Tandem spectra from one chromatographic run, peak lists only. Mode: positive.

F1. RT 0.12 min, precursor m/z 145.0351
++++ (>70%): 84.960 122.019
+++ (30-70%): 102.970
++ (10-30%): 120.981 121.966
+ (<10%): 62.929 97.008

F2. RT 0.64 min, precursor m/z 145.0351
++++ (>70%): 84.960 122.019
+++ (30-70%): 102.970 121.966
++ (10-30%): 120.981
+ (<10%): 62.929 97.008

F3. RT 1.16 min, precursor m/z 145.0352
++++ (>70%): 84.960 122.019
++ (10-30%): 102.970 120.981 121.966
+ (<10%): 56.965 62.929 97.008

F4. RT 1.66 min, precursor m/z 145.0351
++++ (>70%): 84.960 122.019
++ (10-30%): 102.970 120.981 121.966
+ (<10%): 62.929 97.008

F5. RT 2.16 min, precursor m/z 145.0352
++++ (>70%): 84.960 122.019
++ (10-30%): 102.970 120.981 121.966
+ (<10%): 62.929 97.008

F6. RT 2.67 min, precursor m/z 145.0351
++++ (>70%): 84.960 122.019
+++ (30-70%): 102.970
++ (10-30%): 120.981 121.966
+ (<10%): 56.965 62.929 97.008

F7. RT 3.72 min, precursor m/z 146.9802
++++ (>70%): 123.964
+++ (30-70%): 124.015
++ (10-30%): 64.928
+ (<10%): 84.960 88.953 97.008 105.954 122.019 142.026 146.981

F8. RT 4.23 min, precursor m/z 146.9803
++++ (>70%): 123.964
++ (10-30%): 64.928 124.015
+ (<10%): 84.960 88.953 97.008 105.954 142.026 146.980

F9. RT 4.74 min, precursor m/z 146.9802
++++ (>70%): 123.964
++ (10-30%): 64.928 124.015
+ (<10%): 105.954 122.019 142.026 146.981

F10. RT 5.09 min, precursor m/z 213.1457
++++ (>70%): 149.940 213.143
+++ (30-70%): 88.076
++ (10-30%): 84.960 88.952 129.047 131.930 145.043
+ (<10%): 76.875 82.945 83.022 90.903 96.880 96.886 122.983 163.958 195.132 197.111

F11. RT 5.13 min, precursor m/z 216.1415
++++ (>70%): 216.142
+++ (30-70%): 151.938
++ (10-30%): 176.147
+ (<10%): 78.105 80.948 92.053 157.026 169.990 208.796

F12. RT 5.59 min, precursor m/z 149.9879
++++ (>70%): 87.004 122.019
+++ (30-70%): 67.935 126.972 128.019
++ (10-30%): 86.006 96.009 99.003 100.024 105.963 113.964 125.961 131.974 132.004 140.951 144.982
+ (<10%): 95.031 109.076

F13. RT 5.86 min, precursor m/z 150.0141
++++ (>70%): 87.004
+++ (30-70%): 67.935 122.019 128.019 150.014
++ (10-30%): 86.007 95.031 96.009 99.003 100.024 105.003 105.963 113.964 126.972 131.974 140.951 144.982 146.029

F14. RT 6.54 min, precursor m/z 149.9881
++++ (>70%): 87.004
+++ (30-70%): 67.935 113.964 122.019
++ (10-30%): 86.006 95.031 96.009 99.003 100.024 126.972 128.019 131.974 140.951 144.983
+ (<10%): 105.963 109.077 110.020 146.030

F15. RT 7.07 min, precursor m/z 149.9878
++++ (>70%): 87.004
+++ (30-70%): 67.935
++ (10-30%): 86.006 96.009 100.024 110.084 113.964 122.020 126.972 128.019 131.974 140.951 144.982
+ (<10%): 77.999 95.031 105.963 109.076 146.974

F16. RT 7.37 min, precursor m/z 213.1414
++++ (>70%): 149.940
+++ (30-70%): 131.930
++ (10-30%): 88.076 90.903 145.043 213.142
+ (<10%): 167.950 172.957

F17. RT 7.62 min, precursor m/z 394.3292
++++ (>70%): 394.329
++ (10-30%): 184.073
+ (<10%): 58.029 167.020 195.850 198.885 280.910

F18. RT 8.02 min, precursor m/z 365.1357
++++ (>70%): 365.136
++ (10-30%): 184.073
+ (<10%): 57.974 204.839 273.921

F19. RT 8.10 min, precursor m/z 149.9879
++++ (>70%): 87.004
+++ (30-70%): 113.964
++ (10-30%): 67.935 86.006 96.009 126.972 131.974
+ (<10%): 77.999 109.076 110.020 110.084 111.968 128.019 129.979 133.076 140.951 144.983 146.974

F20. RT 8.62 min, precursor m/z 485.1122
++++ (>70%): 485.112
++ (10-30%): 85.028
+ (<10%): 89.022 113.932 116.837 154.158 253.822 330.753 448.806 470.447

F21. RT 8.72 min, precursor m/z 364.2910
++++ (>70%): 184.073
++ (10-30%): 86.096 262.252
+ (<10%): 80.948 81.070 153.958 264.267

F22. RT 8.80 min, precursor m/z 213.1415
++++ (>70%): 149.940
+++ (30-70%): 213.142
++ (10-30%): 88.075 90.903 131.930 145.043 167.951 172.957
+ (<10%): 129.048 195.131

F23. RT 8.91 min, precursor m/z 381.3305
++++ (>70%): 381.330
+++ (30-70%): 184.074
++ (10-30%): 129.048 145.043
+ (<10%): 65.957 157.901 191.117 202.184 264.268 265.273 278.029 346.338

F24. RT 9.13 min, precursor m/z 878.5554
++++ (>70%): 184.073
+++ (30-70%): 86.096 146.982
++ (10-30%): 695.482
+ (<10%): 125.000 810.590 819.474

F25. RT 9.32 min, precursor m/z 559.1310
++++ (>70%): 559.130
++ (10-30%): 91.057 357.065
+ (<10%): 126.975 200.027 287.009 408.756 451.167 524.296

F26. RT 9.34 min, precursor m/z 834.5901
++++ (>70%): 184.073
+++ (30-70%): 86.096
++ (10-30%): 146.982 185.077
+ (<10%): 125.000 650.588 651.595 775.575

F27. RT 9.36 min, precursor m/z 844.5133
++++ (>70%): 184.073
+++ (30-70%): 86.097
++ (10-30%): 146.982
+ (<10%): 185.076 593.451

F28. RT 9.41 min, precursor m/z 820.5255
++++ (>70%): 184.073
+++ (30-70%): 86.096
++ (10-30%): 146.982
+ (<10%): 125.000 162.956 637.480

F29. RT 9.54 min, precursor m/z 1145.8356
++++ (>70%): 184.073
+++ (30-70%): 86.096
++ (10-30%): 146.982
+ (<10%): 542.489

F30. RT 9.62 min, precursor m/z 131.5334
++++ (>70%): 88.004 97.009
+++ (30-70%): 87.004
++ (10-30%): 89.002 98.007 113.964 115.964
+ (<10%): 96.009 106.015 111.020 116.972 117.959

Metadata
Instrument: Q Exactive
Method: Kinetex 1.7 um C18
Run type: blank
Title: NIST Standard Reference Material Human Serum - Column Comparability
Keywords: GNPS, NIST, Serum, Chromatography
